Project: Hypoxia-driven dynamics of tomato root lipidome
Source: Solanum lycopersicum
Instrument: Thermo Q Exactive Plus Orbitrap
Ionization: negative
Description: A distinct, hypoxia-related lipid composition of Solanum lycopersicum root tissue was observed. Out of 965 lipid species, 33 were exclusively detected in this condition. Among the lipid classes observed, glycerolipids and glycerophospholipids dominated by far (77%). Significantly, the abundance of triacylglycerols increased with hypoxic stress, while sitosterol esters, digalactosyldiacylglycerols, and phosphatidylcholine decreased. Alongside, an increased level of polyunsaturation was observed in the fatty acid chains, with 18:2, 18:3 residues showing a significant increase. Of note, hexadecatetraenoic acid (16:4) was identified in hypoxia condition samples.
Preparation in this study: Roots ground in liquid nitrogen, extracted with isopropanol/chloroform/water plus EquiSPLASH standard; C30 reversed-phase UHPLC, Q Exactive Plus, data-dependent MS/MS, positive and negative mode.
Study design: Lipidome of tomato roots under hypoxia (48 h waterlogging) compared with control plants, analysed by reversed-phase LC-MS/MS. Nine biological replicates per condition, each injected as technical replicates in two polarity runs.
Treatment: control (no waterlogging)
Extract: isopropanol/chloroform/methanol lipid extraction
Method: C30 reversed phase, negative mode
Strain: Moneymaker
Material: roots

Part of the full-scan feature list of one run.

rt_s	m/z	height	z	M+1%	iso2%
211	261.134	1.0e5	-	-	-
211	188.100	8.3e4	-	-	-
211	293.870	8.2e4	-	-	-
211	193.035	8.1e4	-	-	-
211	128.034	8.1e4	-	-	-
212	469.284	3.2e5	1	23	-
212	503.338	1.3e5	1	44	-
212	112.945	1.2e5	-	-	-
212	369.284	1.1e5	-	-	-
214	524.300	4.3e5	1	21	-
214	821.418	3.4e5	1	45	15
214	219.071	2.6e5	1	15	-
214	436.268	1.2e5	-	-	-
214	445.253	8.9e4	-	-	-
216	555.350	7.0e5	1	26	19
216	163.896	1.6e5	-	-	-
216	179.891	1.5e5	-	-	-
216	199.804	1.4e5	-	-	-
216	713.397	1.3e5	-	-	-
216	755.431	1.3e5	-	-	-
216	174.828	8.2e4	-	-	-
217	173.925	5.5e5	-	-	-
217	134.006	3.1e5	-	-	-
217	347.197	1.5e5	-	-	-
217	257.909	1.5e5	-	-	-
217	580.362	1.2e5	-	-	-
217	347.207	1.0e5	-	-	-
217	421.232	7.5e4	-	-	-
217	531.233	7.4e4	-	-	-
219	504.168	6.3e5	1	22	7
219	303.899	3.7e5	-	-	-
219	199.850	3.5e5	-	-	-
219	371.172	2.8e5	1	38	-
219	435.242	2.7e5	-	-	-
219	219.184	2.6e5	-	-	-
219	666.229	2.4e5	-	-	-
219	570.268	2.4e5	-	-	-
219	391.206	1.7e5	-	-	-
219	513.310	1.6e5	-	-	-
220	170.832	5.0e5	-	-	-
